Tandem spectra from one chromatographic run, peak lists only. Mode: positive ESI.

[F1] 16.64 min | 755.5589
184.008: 486 | 185.011: 69 |
570.562: 999 | 571.586: 38 |
694.487: 49 | 695.464: 201 |
696.497: 205

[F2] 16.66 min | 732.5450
184.055: 999 | 185.046: 260 |
186.045: 130

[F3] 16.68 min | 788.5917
184.034: 207 | 198.999: 174 |
460.453: 53 | 465.181: 40 |
476.444: 185 | 508.458: 50 |
509.428: 39 | 521.483: 45 |
534.413: 57 | 545.432: 56 |
547.547: 38 | 560.548: 81 |
589.709: 185 | 601.815: 67 |
602.611: 251 | 603.654: 956 |
605.444: 77 | 608.773: 38 |
631.378: 41 | 647.708: 552 |
656.773: 55 | 665.643: 100 |
682.493: 66 | 727.888: 140 |
728.686: 324 | 729.719: 266 |
730.671: 999 | 731.464: 68 |
742.310: 151 | 746.716: 38 |
752.378: 109 | 753.514: 171 |
756.648: 60 | 769.692: 168 |
770.721: 395 | 771.604: 328

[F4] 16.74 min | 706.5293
184.025: 999 | 185.049: 309 |
186.018: 165 | 482.423: 43

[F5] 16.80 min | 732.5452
184.063: 999 | 185.037: 297 |
186.019: 101

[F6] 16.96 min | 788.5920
184.069: 100 | 577.655: 131 |
578.600: 39 | 589.661: 148 |
602.677: 99 | 603.595: 304 |
610.708: 79 | 647.641: 167 |
706.693: 42 | 711.593: 33 |
730.648: 999 | 744.526: 75 |
757.866: 31 | 770.078: 40 |
770.780: 171 | 771.557: 52

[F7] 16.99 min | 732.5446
183.998: 999 | 185.014: 285 |
186.030: 129

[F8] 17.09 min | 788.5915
129.927: 62 | 133.839: 50 |
172.213: 53 | 184.074: 999 |
211.873: 61 | 232.902: 62 |
239.870: 56 | 371.161: 59 |
378.940: 60 | 538.672: 53 |
629.488: 63 | 746.001: 59

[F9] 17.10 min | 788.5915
184.045: 68 | 200.938: 33 |
520.393: 44 | 577.629: 88 |
589.572: 85 | 601.618: 35 |
603.622: 253 | 647.588: 420 |
690.479: 45 | 720.509: 40 |
730.596: 999 | 731.470: 39 |
769.948: 62 | 770.762: 64 |
771.713: 64

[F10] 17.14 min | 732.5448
184.039: 999 | 185.046: 312 |
186.041: 104 | 482.457: 33

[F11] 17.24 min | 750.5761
184.071: 142 | 185.148: 42 |
313.073: 31 | 359.371: 178 |
392.300: 265 | 458.548: 60 |
466.530: 73 | 496.342: 88 |
510.613: 35 | 536.710: 101 |
545.515: 35 | 565.470: 107 |
567.566: 134 | 578.709: 52 |
608.562: 114 | 609.657: 999 |
652.593: 118 | 663.686: 49 |
674.459: 98 | 676.339: 71 |
679.176: 39 | 691.717: 210 |
692.618: 931 | 706.581: 31 |
707.245: 167 | 732.897: 55

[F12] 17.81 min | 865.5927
238.078: 44 | 286.951: 36 |
304.980: 33 | 370.298: 36 |
386.099: 72 | 490.551: 97 |
562.798: 37 | 583.330: 51 |
584.606: 39 | 609.351: 36 |
625.699: 32 | 660.955: 56 |
666.659: 84 | 679.691: 158 |
680.694: 999 | 724.658: 47 |
744.480: 40 | 777.522: 35 |
778.620: 71 | 780.756: 115 |
802.361: 108 | 805.485: 158 |
807.570: 132 | 822.446: 38 |
830.610: 34 | 847.717: 69 |
849.728: 46 | 850.614: 31

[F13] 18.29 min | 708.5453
184.020: 999 | 185.003: 301 |
186.048: 140

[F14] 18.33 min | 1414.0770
706.554: 664 | 707.558: 999 |
708.560: 558 | 720.578: 88 |
721.578: 144 | 722.563: 85 |
889.516: 34 | 890.607: 64 |
891.687: 39 | 1355.044: 44

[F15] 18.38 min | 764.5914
184.074: 152 | 578.591: 33 |
579.598: 174 | 623.501: 999 |
637.016: 34 | 706.038: 56 |
706.679: 356 | 746.582: 277

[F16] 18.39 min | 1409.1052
702.677: 46 | 703.605: 547 |
705.962: 73 | 706.604: 679 |
720.540: 88 | 888.071: 35 |
889.566: 999

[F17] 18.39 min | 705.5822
184.074: 999 | 185.077: 273 |
186.078: 123

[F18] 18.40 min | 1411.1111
703.576: 410 | 704.641: 552 |
705.625: 427 | 706.557: 381 |
707.566: 700 | 708.597: 462 |
720.549: 63 | 721.631: 95 |
888.246: 51 | 889.646: 492 |
890.717: 999 | 891.708: 563

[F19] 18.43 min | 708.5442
184.074: 999 | 185.077: 282 |
186.078: 126

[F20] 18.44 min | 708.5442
184.067: 999 | 185.049: 350 |
186.079: 140

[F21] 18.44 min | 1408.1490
686.590: 50 | 687.661: 36 |
702.517: 84 | 703.600: 664 |
704.647: 999 | 705.663: 553 |
718.723: 36 | 719.657: 40 |
808.791: 33 | 886.633: 390 |
887.642: 727 | 888.715: 724 |
1390.106: 30

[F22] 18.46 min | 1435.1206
703.584: 461 | 704.621: 403 |
729.595: 43 | 731.944: 48 |
732.622: 690 | 733.578: 671 |
746.672: 67 | 747.613: 81 |
915.528: 765 | 916.614: 999

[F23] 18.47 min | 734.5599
184.042: 999 | 185.059: 258 |
186.082: 119

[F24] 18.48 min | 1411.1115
704.751: 32 | 706.543: 899 |
707.623: 999 | 708.626: 62 |
709.665: 39 | 720.635: 101 |
721.685: 155 | 889.667: 66 |
890.729: 112 | 891.753: 64 |
892.721: 64 | 893.693: 42 |
1353.921: 51

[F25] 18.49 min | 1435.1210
703.572: 563 | 717.469: 30 |
732.539: 792 | 746.604: 94 |
914.277: 58 | 915.583: 999

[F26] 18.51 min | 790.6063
184.047: 354 | 524.358: 39 |
591.559: 132 | 603.628: 118 |
604.628: 135 | 605.617: 866 |
649.631: 999 | 692.578: 38 |
730.775: 32 | 731.676: 38 |
732.596: 559 | 747.599: 33 |
773.095: 37

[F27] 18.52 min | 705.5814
184.073: 999 | 185.077: 258 |
186.078: 127

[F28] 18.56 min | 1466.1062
731.966: 59 | 732.656: 614 |
733.607: 999 | 734.566: 531 |
746.622: 94 | 747.593: 129 |
748.580: 82 | 915.726: 33 |
916.645: 64 | 917.663: 40 |
1407.206: 65

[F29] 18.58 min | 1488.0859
103.024: 46 | 104.866: 49 |
119.917: 40 | 146.982: 999 |
166.809: 47 | 184.074: 599 |
198.089: 167 | 204.200: 49 |
208.021: 52 | 252.157: 50 |
351.174: 45 | 518.217: 46 |
520.140: 60 | 549.488: 305 |
550.489: 343 | 551.495: 113 |
571.472: 492 | 572.474: 663 |
573.478: 260 | 591.404: 52 |
606.626: 50 | 695.459: 298 |
696.465: 578 | 697.470: 319 |
754.537: 260 | 755.539: 420 |
756.543: 304 | 774.121: 76 |
822.819: 50 | 907.342: 49 |
1123.261: 55 | 1215.561: 53 |
1411.161: 56

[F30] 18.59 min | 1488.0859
550.591: 41 | 571.477: 119 |
572.491: 153 | 573.498: 70 |
695.496: 138 | 696.489: 173 |
697.538: 82 | 746.675: 71 |
747.683: 82 | 748.701: 48 |
754.546: 628 | 755.576: 999 |
756.566: 531

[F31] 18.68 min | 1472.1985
732.546: 445 | 733.549: 725 |
734.560: 402 | 738.597: 406 |
739.649: 568 | 740.700: 282 |
746.636: 53 | 747.681: 75 |
915.567: 403 | 916.653: 999 |
917.653: 556

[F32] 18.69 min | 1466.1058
732.602: 695 | 733.635: 999 |
734.693: 604 | 746.640: 106 |
747.696: 120 | 748.648: 84 |
916.673: 77 | 917.754: 47 |
1407.135: 63

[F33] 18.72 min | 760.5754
184.052: 552 | 185.092: 106 |
186.067: 39 | 577.727: 40 |
701.594: 999

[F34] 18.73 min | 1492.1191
695.676: 30 | 701.760: 59 |
732.612: 665 | 733.648: 966 |
734.644: 478 | 746.677: 109 |
747.651: 131 | 748.646: 55 |
754.680: 76 | 757.583: 42 |
758.658: 660 | 759.646: 999 |
760.664: 684 | 772.655: 79 |
773.743: 146 | 774.699: 81 |
916.609: 55 | 917.662: 45 |
941.707: 31 | 942.750: 52 |
943.740: 47 | 1126.030: 43 |
1432.452: 54 | 1433.285: 116

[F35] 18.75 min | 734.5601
184.105: 999 | 185.107: 333 |
186.124: 127

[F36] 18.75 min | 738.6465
184.049: 999 | 185.054: 140 |
721.635: 178

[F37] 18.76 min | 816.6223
617.445: 31 | 630.807: 30 |
631.703: 237 | 675.637: 116 |
756.636: 46 | 758.574: 999 |
797.628: 31

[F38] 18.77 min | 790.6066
184.053: 414 | 504.470: 36 |
524.546: 42 | 591.593: 97 |
604.600: 103 | 605.613: 462 |
606.404: 46 | 617.769: 41 |
649.543: 999 | 650.390: 31 |
730.650: 65 | 731.608: 212 |
732.684: 889 | 747.356: 54

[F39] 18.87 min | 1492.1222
732.603: 589 | 733.633: 919 |
734.626: 433 | 746.621: 109 |
747.713: 114 | 748.667: 70 |
758.580: 604 | 759.642: 999 |
760.624: 523 | 772.662: 72 |
773.659: 185 | 774.754: 82 |
916.776: 48 | 942.804: 51 |
943.718: 46 | 1433.130: 109

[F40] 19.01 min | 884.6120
184.209: 150 | 276.085: 260 |
280.100: 504 | 308.226: 238 |
521.338: 43 | 528.414: 272 |
546.273: 101 | 577.812: 198 |
605.825: 685 | 606.840: 207 |
629.489: 386 | 756.677: 406 |
770.628: 269 | 771.772: 136 |
795.540: 228 | 797.624: 999 |
798.565: 230 | 804.961: 172 |
816.995: 130 | 824.825: 278 |
827.575: 105 | 864.627: 91 |
866.922: 155

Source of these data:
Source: Homo sapiens
Acquired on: LTQ Orbitrap Velos
Treatment: viral protein NSP8 plasmid
Material: cells
Strain: HEK293T
Time: 48 h
Title: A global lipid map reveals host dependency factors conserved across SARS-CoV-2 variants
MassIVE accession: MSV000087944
